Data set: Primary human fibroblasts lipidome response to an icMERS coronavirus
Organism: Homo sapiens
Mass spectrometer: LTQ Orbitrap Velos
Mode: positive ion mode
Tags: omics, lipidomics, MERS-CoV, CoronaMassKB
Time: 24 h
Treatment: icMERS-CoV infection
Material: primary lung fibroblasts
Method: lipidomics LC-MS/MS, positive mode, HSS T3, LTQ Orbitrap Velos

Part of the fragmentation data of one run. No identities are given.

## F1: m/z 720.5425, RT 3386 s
 ProductMz norm. int.
   184.009        100
   184.986         15
   185.997          2
   577.647          2
   578.627         16
   579.636          7

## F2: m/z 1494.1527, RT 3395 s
 ProductMz norm. int.
   734.681         89
   735.685          2
   748.688         13
   760.675        100
   761.730          2
   774.750         12
   917.762          5
   943.721          6
  1435.172          5

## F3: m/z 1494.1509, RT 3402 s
 ProductMz norm. int.
    98.984          5
   125.000         12
   184.073        100
   185.077         13
   186.078          2

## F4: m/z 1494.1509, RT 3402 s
 ProductMz norm. int.
   734.704         66
   735.736         91
   736.744         37
   748.746          9
   749.731         13
   750.787          6
   760.742         68
   761.751        100
   762.726         48
   774.713          9
   775.790         12
   776.776          6
   944.805          5
  1437.328         10

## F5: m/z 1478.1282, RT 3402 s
 ProductMz norm. int.
   718.639        100
   719.661         78
   732.682         11
   733.714          8
   734.654          5
   744.794         10
   745.782          7
   760.653         63
   761.760         44
   774.682         13
   775.723         11
   943.735          9
   944.760          7
  1420.204          9

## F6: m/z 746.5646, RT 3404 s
 ProductMz norm. int.
   184.023        100
   185.018          5
   603.694          9
   604.692         32
   605.671         95

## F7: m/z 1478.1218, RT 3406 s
 ProductMz norm. int.
   718.670        100
   732.721         11
   734.689          6
   744.738          9
   760.705         62
   761.682          2
   774.738         12
   901.839          2
   943.833         10
  1419.271          6

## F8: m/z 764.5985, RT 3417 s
 ProductMz norm. int.
   125.000          8
   127.004          3
   184.074        100
   185.077         41
   186.078         38
   187.081          8

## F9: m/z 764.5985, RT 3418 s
 ProductMz norm. int.
   183.979        100
   184.978         49
   186.017         52
   186.987         12
   378.379         10
   387.323          6
   623.712          5
   705.564          5
   746.772          4

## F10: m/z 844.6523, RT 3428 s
 ProductMz norm. int.
   184.057         29
   504.531          3
   506.386          4
   588.529         10
   631.787          3
   657.787         10
   658.746          7
   659.754         86
   661.621          5
   703.670         94
   784.674         22
   785.694         66
   786.738        100
   826.697         11

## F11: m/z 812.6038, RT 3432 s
 ProductMz norm. int.
   183.985        100
   184.988         18
   186.066          3
   605.748          2
   627.660          5
   628.588          2
   725.676          2
   751.769          3
   752.620         14
   753.698          3

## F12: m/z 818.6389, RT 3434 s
 ProductMz norm. int.
   184.017         44
   633.737         25
   677.703         19
   758.748          4
   759.662         18
   760.758        100
   775.759          4

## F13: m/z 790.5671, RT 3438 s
 ProductMz norm. int.
   120.966          6
   164.008         17
   184.073        100
   185.077         33
   186.078         25
   187.081          4
   341.305          3
   627.534          9
   649.517         42
   731.498          3
   747.494         12

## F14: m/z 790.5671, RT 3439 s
 ProductMz norm. int.
   184.004         82
   185.014         29
   185.978         20
   187.066          4
   506.469          2
   605.618         27
   627.572          3
   649.610         97
   667.575          6
   731.570         19
   747.544        100

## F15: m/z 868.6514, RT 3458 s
 ProductMz norm. int.
   114.980          2
   151.103          2
   167.997          2
   184.073        100
   208.000          3
   277.987          2
   331.885          2
   463.109          2
   483.158          2
   504.345         15
   572.757          2
   683.596         13
   685.416         46
   858.809          2

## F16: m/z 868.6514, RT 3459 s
 ProductMz norm. int.
   184.079          2
   478.546          3
   504.539         12
   510.767          2
   586.395          5
   683.776        100
   685.609         14
   727.733          2
   770.846          2
   783.819         10
   808.796          6
   809.616         19
   810.841         41
   850.914          4

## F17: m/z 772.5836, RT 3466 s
 ProductMz norm. int.
   184.024        100
   184.922          3
   603.596          4
   629.681          8
   630.708         33
   631.671         75
   632.284          2
   712.694          6
   713.618          4
   729.627          6

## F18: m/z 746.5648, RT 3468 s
 ProductMz norm. int.
   184.053         93
   185.048          4
   577.657          3
   603.740          8
   604.736         19
   605.697        100

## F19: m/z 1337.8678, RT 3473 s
 ProductMz norm. int.
   630.835         19
   786.806         94
   793.032         26
   890.775         17
   971.036         74
   972.004         65
   973.956         26
  1117.119         35
  1133.386         96
  1134.168         73
  1135.159         76
  1137.263         24
  1320.075        100
  1321.636         17

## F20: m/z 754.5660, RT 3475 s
 ProductMz norm. int.
   120.966         30
   146.982         27
   164.008         96
   184.074         29
   365.265          9
   389.306         31
   390.309         56
   391.312         38
   549.475          8
   571.467         23
   591.536         75
   613.516        100
   695.509         18
   711.494         43

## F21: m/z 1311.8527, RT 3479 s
 ProductMz norm. int.
   550.601         21
   604.756         54
   711.619         21
   760.776         32
   763.667         20
   766.924         14
   768.824         23
   783.803         19
   786.807         18
   787.872         22
   928.884         56
  1030.456         24
  1091.002        100
  1294.133         67

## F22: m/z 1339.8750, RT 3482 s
 ProductMz norm. int.
   552.380         35
   760.871         54
   761.835         32
   786.953         52
   788.080         34
   788.765         26
   794.450         33
   808.664         30
   972.875         31
   974.732         46
  1118.848         38
  1135.929         35
  1167.126         26
  1322.094        100

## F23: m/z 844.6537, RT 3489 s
 ProductMz norm. int.
   184.080          7
   659.663         57
   682.724          7
   703.704          2
   721.499          5
   784.704          2
   785.838         10
   786.712        100
   826.873          3

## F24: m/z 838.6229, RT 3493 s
 ProductMz norm. int.
   184.027        100
   185.002         25
   186.019          8
   262.096          4
   391.259          5
   653.737          9
   715.641         15
   756.749          3
   761.696          3
   778.897          3
   779.840          4
   791.748          5
   838.628          3

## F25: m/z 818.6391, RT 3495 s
 ProductMz norm. int.
   184.015         27
   504.463          4
   505.415          3
   552.442          2
   633.674        100
   677.529         17
   695.793          2
   758.846          3
   759.676         21
   760.672         25
   775.543         15

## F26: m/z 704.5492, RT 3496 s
 ProductMz norm. int.
   184.011         13
   339.317         18
   340.297         28
   341.300         15
   364.309         75
   365.268        100
   366.270         47
   390.294          8
   391.283         12
   392.297          8
   393.360          2
   563.547          7
   685.674         12
   686.617         28

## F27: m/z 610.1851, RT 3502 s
 ProductMz norm. int.
   149.045         20
   221.085         36
   222.086          4
   239.096         13
   267.000          8
   281.052         21
   285.010         28
   299.063         18
   344.978          5
   355.071        100
   356.071         22
   400.986         16
   415.038         11
   418.996          6

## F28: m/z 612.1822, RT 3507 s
 ProductMz norm. int.
   149.045         25
   221.085         38
   223.081         13
   239.095         15
   281.051         16
   283.049         12
   285.010         24
   287.007         18
   299.062         18
   355.071         72
   356.071         51
   357.068        100
   402.983         17
   417.036         14

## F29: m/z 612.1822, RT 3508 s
 ProductMz norm. int.
   221.075          4
   223.141          2
   281.064          4
   283.055          3
   355.106         61
   356.116         45
   357.093        100
   371.202          3
   372.308          2
   373.163          5
   579.243          6
   595.189          4

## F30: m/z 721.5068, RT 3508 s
 ProductMz norm. int.
   184.039        100
   185.001         16
   269.193          6
   416.443          6
   579.514         19
   580.692         67
   597.686          8
   606.574         18
   661.446         10
   662.829         10
   663.768         25
   703.724         19
   704.651         13
   705.254          5

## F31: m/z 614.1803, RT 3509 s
 ProductMz norm. int.
   149.045         18
   221.085         26
   222.085         12
   223.081         28
   283.049         16
   285.010         14
   287.007         27
   301.059         18
   355.071         23
   356.071         31
   357.068        100
   358.068         54
   359.066         59
   404.981         13

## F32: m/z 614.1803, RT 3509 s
 ProductMz norm. int.
   221.100          2
   223.080          3
   281.198          3
   283.057          4
   355.138         21
   356.135         24
   357.132        100
   358.126         46
   359.114         60
   373.154          4
   374.159          3
   375.163          3
   581.213          9
   597.285          4

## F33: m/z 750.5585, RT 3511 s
 ProductMz norm. int.
    95.085          5
   120.966          7
   146.983         11
   164.008         19
   184.074        100
   185.077         25
   186.078         12
   361.275          6
   387.290         19
   587.541          9
   607.394          6
   609.523          6
   626.512          6
   707.500         33

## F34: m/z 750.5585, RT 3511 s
 ProductMz norm. int.
   183.993         65
   185.064         15
   364.391         34
   387.381         14
   390.332         37
   392.454         20
   587.820          6
   609.676         12
   625.599         42
   626.641         34
   663.674         29
   707.578        100
   732.037          6
   732.712         11

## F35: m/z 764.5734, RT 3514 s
 ProductMz norm. int.
   102.128        100
   184.073         22
   185.077          8
   186.078          7
   236.237          3
   264.269         10
   387.289          5

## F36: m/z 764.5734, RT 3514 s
 ProductMz norm. int.
   184.017        100
   185.006         37
   185.975         31
   264.223         38
   378.318         88
   387.336         29
   579.676         10
   584.650         63
   586.724         12
   602.672         27
   623.628          8
   664.677         14
   665.704         12
   746.699         14

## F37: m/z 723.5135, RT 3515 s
 ProductMz norm. int.
   184.027          2
   425.495          3
   452.513          3
   577.651          9
   599.718        100
   601.102          3
   607.575          2
   608.537          2
   625.594          2
   663.565         39
   664.611         76
   668.191          2
   704.806          3
   706.594          4

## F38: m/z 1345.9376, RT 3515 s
 ProductMz norm. int.
   656.768         46
   664.745          3
   678.569          8
   683.634         14
   760.698         17
   761.711         58
   762.482          5
   819.132          5
   847.883          5
  1035.431         22
  1089.053         10
  1142.958        100
  1313.063         11
  1329.137         19

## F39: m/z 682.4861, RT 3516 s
 ProductMz norm. int.
   424.861          8
   435.531          4
   535.611          4
   536.706          4
   558.585          8
   562.726          7
   584.742          5
   607.850          5
   622.653          4
   646.790          7
   664.671         40
   665.718        100
   666.557          8
   674.199          8

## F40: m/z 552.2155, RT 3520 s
 ProductMz norm. int.
   383.141          9
   384.144          8
   439.203         34
   440.207         45
   495.266         59
   496.269        100

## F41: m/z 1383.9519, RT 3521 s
 ProductMz norm. int.
   452.042         26
   832.632          9
  1020.934        100
  1026.605         10
  1182.959         58
  1367.132         50

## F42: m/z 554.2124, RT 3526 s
 ProductMz norm. int.
   149.045         67
   151.042         46
   221.084         68
   222.084         42
   223.081        100
   224.082         28
   225.043         37
   227.040         59
   241.092         41
   283.048         24
   301.059         30
   441.210         34
   497.272         58
   498.274         35

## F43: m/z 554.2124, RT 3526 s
 ProductMz norm. int.
   221.085         10
   222.110         11
   223.073         20
   297.160         13
   371.200         19
   372.186         10
   373.164         23
   446.267          8
   447.197         18
   496.391         10
   497.405         30
   498.490         12
   536.652         19
   537.297        100

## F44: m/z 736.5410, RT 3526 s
 ProductMz norm. int.
   125.000          7
   184.074        100
   185.077         24
   186.078         10
   294.315         14
   295.319         17
   296.323          4
   495.256          2

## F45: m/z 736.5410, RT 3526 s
 ProductMz norm. int.
   184.012        100
   185.015         20
   186.086          8
   294.309         21
   295.338         25
   449.492          2
   607.560          3
   663.597         38

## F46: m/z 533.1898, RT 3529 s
 ProductMz norm. int.
   206.941         33
   221.138        100
   295.220         50
   347.242         16
   369.277         45
   435.776         12
   443.161         43
   459.470         13
   477.559         24
   488.707         13
   489.684         12
   516.712         23
   524.997         14
   525.600         16

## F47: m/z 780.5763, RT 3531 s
 ProductMz norm. int.
   365.360          3
   387.339         26
   388.340         45
   389.356         30
   391.361          3
   392.360         72
   393.343        100
   394.342         52
   419.406          4
   420.360          3
   639.677         33
   721.581          9
   761.670          9
   762.678         27

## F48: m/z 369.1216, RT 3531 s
 ProductMz norm. int.
   147.066         17
   149.045        100
   167.056         17
   225.043          6
   281.051         46
   299.062         44

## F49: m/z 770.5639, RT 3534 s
 ProductMz norm. int.
    93.070          2
    95.085          3
   109.101          2
   121.101          2
   125.000          3
   184.074        100
   205.195          3
   332.295          3
   341.306         23
   629.551         29

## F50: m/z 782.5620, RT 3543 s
 ProductMz norm. int.
   183.973         12
   599.585         21
   641.635          4
   723.536        100

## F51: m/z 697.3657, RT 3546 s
 ProductMz norm. int.
   305.310         19
   323.313        100
   340.000         27
   679.011          5
   680.303         50

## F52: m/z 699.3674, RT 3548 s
 ProductMz norm. int.
   151.095          3
   305.329         22
   306.339         13
   307.361         10
   323.356        100
   324.330         87
   325.320         58
   340.034         23
   341.049         13
   342.024         27
   574.675          3
   680.515         14
   681.596         54
   682.479         85

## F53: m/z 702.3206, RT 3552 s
 ProductMz norm. int.
   311.305          4
   313.328          3
   339.351         25
   364.331        100
   390.387         11
   392.387         19
   684.672         19

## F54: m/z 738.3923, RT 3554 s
 ProductMz norm. int.
   184.046         21
   184.992         11
   185.988          9
   361.382         26
   378.316        100
   400.411         11
   597.709          8
   613.658         27
   614.633         55
   615.642          7
   679.659         17
   695.632         92
   720.732         19
   721.734          7

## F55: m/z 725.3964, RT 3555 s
 ProductMz norm. int.
   361.422         10
   362.439          6
   364.324         29
   365.416         17
   578.705          4
   600.634         50
   601.651         17
   605.737         14
   627.688        100
   666.759         35
   681.660         39
   682.615         23
   706.783          6
   707.833         11

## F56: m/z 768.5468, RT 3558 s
 ProductMz norm. int.
   163.966          3
   184.045         11
   378.344          7
   379.374          7
   389.410          2
   390.395          3
   605.698          4
   627.677         95
   645.720          5
   708.673          3
   709.675          4
   725.642        100

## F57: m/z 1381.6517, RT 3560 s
 ProductMz norm. int.
   713.018         12
   726.632         11
   730.765         20
   740.823         20
   782.799          8
  1015.046         10
  1016.000        100
  1016.919         97
  1064.782         15
  1177.986         70
  1178.967         37
  1288.233         10
  1335.804         10
  1364.112         27

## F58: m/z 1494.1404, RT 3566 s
 ProductMz norm. int.
   605.675         65
   606.686        100
   607.701         46
   719.769          7
   732.723          4
   734.566         43
   746.719         34
   747.774         48
   748.796         32
   760.763         37
   762.753          5
   774.802          5
   775.843          6
  1435.171          4

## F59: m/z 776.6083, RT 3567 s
 ProductMz norm. int.
   184.013        100
   185.003         22
   185.986          6
   385.316          7
   392.333         17
   635.669          4
   651.677          2
   652.629          4
   732.673          8
   733.649         18
   758.672          4

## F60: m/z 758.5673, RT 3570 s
 ProductMz norm. int.
   184.056        100
   596.711         10
   617.661         16
   697.649          2
   698.647         12
   699.646          4

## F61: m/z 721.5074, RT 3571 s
 ProductMz norm. int.
   184.074        100
   185.077         19
   186.078          8
   371.047         27
   580.539         12

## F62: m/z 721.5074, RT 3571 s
 ProductMz norm. int.
   184.005         63
   184.966         13
   186.050          5
   371.041         57
   480.468          3
   579.748         12
   580.608        100
   597.627          5
   704.727          4

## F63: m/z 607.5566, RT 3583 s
 ProductMz norm. int.
   149.141          3
   247.269          6
   248.287          6
   265.285         26
   266.287         25
   267.285         12
   268.294          8
   321.347          4
   322.366          6
   340.423          3
   495.399         12
   532.667          7
   551.450        100
   589.733          4

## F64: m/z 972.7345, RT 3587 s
 ProductMz norm. int.
   612.793          5
   630.752         72
   648.693         10
   792.621          3
   810.836          3
   954.799        100

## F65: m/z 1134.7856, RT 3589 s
 ProductMz norm. int.
   612.754          6
   630.786         61
   792.880         12
   809.931          4
   810.841          7
   954.966         22
   970.947         14
   971.890        100
   972.945         64
   973.971         20
  1116.991         72

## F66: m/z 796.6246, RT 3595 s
 ProductMz norm. int.
   184.022         88
   185.020          4
   613.633         13
   655.694        100
   737.613         55
   778.771          2

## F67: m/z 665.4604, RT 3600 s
 ProductMz norm. int.
   496.270          3
   497.274          3
   551.329          5
   552.333         33
   553.336         58
   608.395         32
   609.398        100
   665.453         48

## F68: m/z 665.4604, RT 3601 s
 ProductMz norm. int.
   551.519          2
   552.498         12
   553.495         10
   607.752         12
   608.628        100
   609.523         93

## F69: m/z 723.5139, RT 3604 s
 ProductMz norm. int.
   146.982         17
   184.073        100
   185.077         32
   186.078         18
   577.518          7
   598.554          7
   599.499          6
   599.554          5

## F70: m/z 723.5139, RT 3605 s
 ProductMz norm. int.
   184.029         71
   185.028         27
   186.028         11
   577.644          4
   598.692         26
   599.646        100
   600.528          2
   625.661          3
   664.562         14
   665.653          4
   704.988          3
   706.291         15

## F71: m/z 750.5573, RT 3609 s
 ProductMz norm. int.
   146.982          4
   184.073        100
   185.077         26
   186.078         12
   626.516          3
   707.499          3

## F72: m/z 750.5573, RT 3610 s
 ProductMz norm. int.
   184.036        100
   185.001         30
   361.386         12
   364.332         52
   387.341         27
   390.343         49
   392.401         13
   565.784         10
   607.673         20
   609.716         67
   625.670         17
   626.756         57
   707.659         23
   732.767         25

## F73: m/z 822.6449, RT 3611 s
 ProductMz norm. int.
   183.984         29
   184.976          2
   639.609          7
   681.662        100
   763.604         28

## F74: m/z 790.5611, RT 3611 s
 ProductMz norm. int.
   125.000          3
   164.008          3
   184.074        100
   185.077         23
   186.078         14
   187.082          2
   506.262          3
   649.515          5
   731.498          2

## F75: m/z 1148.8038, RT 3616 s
 ProductMz norm. int.
   403.675         10
   763.888         14
   794.975          6
   864.782         17
   952.893         13
   968.886          9
   981.374         10
   985.997         43
   987.029         31
  1034.999         15
  1106.896          8
  1116.872         13
  1118.669          7
  1130.926        100

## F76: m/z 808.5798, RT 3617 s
 ProductMz norm. int.
   184.022         12
   624.842          2
   625.682         21
   628.711          7
   646.718          3
   748.734         32
   749.659        100
   750.272          4

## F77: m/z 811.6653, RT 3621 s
 ProductMz norm. int.
   184.005        100
   185.008          3
   627.783          3
   670.838          4
   751.669         10
   752.643          4
   793.753         16

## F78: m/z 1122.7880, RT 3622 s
 ProductMz norm. int.
   264.249          4
   600.733          5
   618.186          5
   618.826         67
   636.713          9
   780.921          7
   798.950          4
   942.862         22
   960.331          2
   960.950          9
  1104.933        100

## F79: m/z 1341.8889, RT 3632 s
 ProductMz norm. int.
   632.803         24
   634.911         20
   715.686         21
   768.745         26
   774.748         25
   775.678         17
   817.055         19
   981.640         16
  1012.126         15
  1120.863         47
  1131.625         15
  1179.870         23
  1323.377         31
  1324.136        100

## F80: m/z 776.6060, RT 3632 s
 ProductMz norm. int.
   120.966          3
   146.982          3
   164.009          7
   184.074        100
   185.077         22
   186.078          8
   613.557          3
   635.535          4
   651.589          2
   652.524          2
   652.603          4
   733.514         17

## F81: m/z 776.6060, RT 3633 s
 ProductMz norm. int.
   184.028        100
   184.985         26
   185.988          8
   385.293         19
   390.408          3
   392.321         48
   591.660         21
   635.705          5
   651.787         12
   652.741         14
   732.662          4
   733.737         20
   758.686          9

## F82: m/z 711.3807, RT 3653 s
 ProductMz norm. int.
   337.362         90
   340.075         28
   563.717         10
   564.667        100
   565.772         23
   585.698          8
   586.651         80
   587.708         23
   652.692          5
   665.768         10
   666.730         12
   692.675          7
   693.833         34
   694.562         38

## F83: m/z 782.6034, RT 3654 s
 ProductMz norm. int.
    95.085          4
   146.982         26
   184.074         76
   294.316          4
   295.319          4
   389.306         51
   390.309        100
   391.312         69
   392.292         12
   393.296         17
   394.299          8
   577.519         14
   599.500         31
   723.489         18

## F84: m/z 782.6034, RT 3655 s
 ProductMz norm. int.
   184.031          7
   294.364          3
   389.406         25
   390.416         45
   391.425         23
   392.392         81
   393.369        100
   394.352         40
   599.667         15
   641.736         13
   722.666         12
   723.641         70
   763.765         12
   764.746         21

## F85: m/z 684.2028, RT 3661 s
 ProductMz norm. int.
   149.045         33
   221.085         50
   223.064          8
   225.043         34
   239.095         19
   281.051         19
   285.010         23
   299.062         17
   341.018        100
   355.071         76
   359.029         99
   400.985         17
   429.089         46
   475.004          9

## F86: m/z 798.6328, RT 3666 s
 ProductMz norm. int.
   184.005        100
   184.998         16
   186.005          4
   657.695         34
   738.718          8
   739.630          7

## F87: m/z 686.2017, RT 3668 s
 ProductMz norm. int.
   149.045         65
   221.085         74
   225.043         47
   239.095         28
   341.018         85
   342.018         48
   343.016         96
   355.070         67
   356.071         40
   357.068         73
   359.029         94
   360.030         48
   361.026        100
   431.088         55

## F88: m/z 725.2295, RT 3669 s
 ProductMz norm. int.
   184.123          6
   361.402          5
   362.320          5
   364.259         26
   365.306          7
   579.701          6
   600.643         25
   601.694        100
   627.684          8
   666.677         26
   681.727         10
   682.709          6
   706.723          7
   707.743         12

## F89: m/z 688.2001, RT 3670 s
 ProductMz norm. int.
   149.045         82
   151.042         38
   221.085         44
   223.081         37
   225.044         45
   287.007         38
   343.016         89
   344.016         37
   345.014         38
   357.068         37
   360.029         40
   361.026        100
   362.027         44
   363.024         40

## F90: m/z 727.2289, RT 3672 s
 ProductMz norm. int.
   414.344          9
   475.482         15
   580.641         14
   581.644         12
   586.695          8
   591.907          7
   602.641         32
   603.710         11
   667.791         36
   668.529         16
   683.653        100
   684.616         58
   708.715         15
   709.688         23

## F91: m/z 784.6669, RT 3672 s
 ProductMz norm. int.
   146.982         32
   184.074        100
   264.269          8
   579.535         15
   601.517         25
   725.508         17
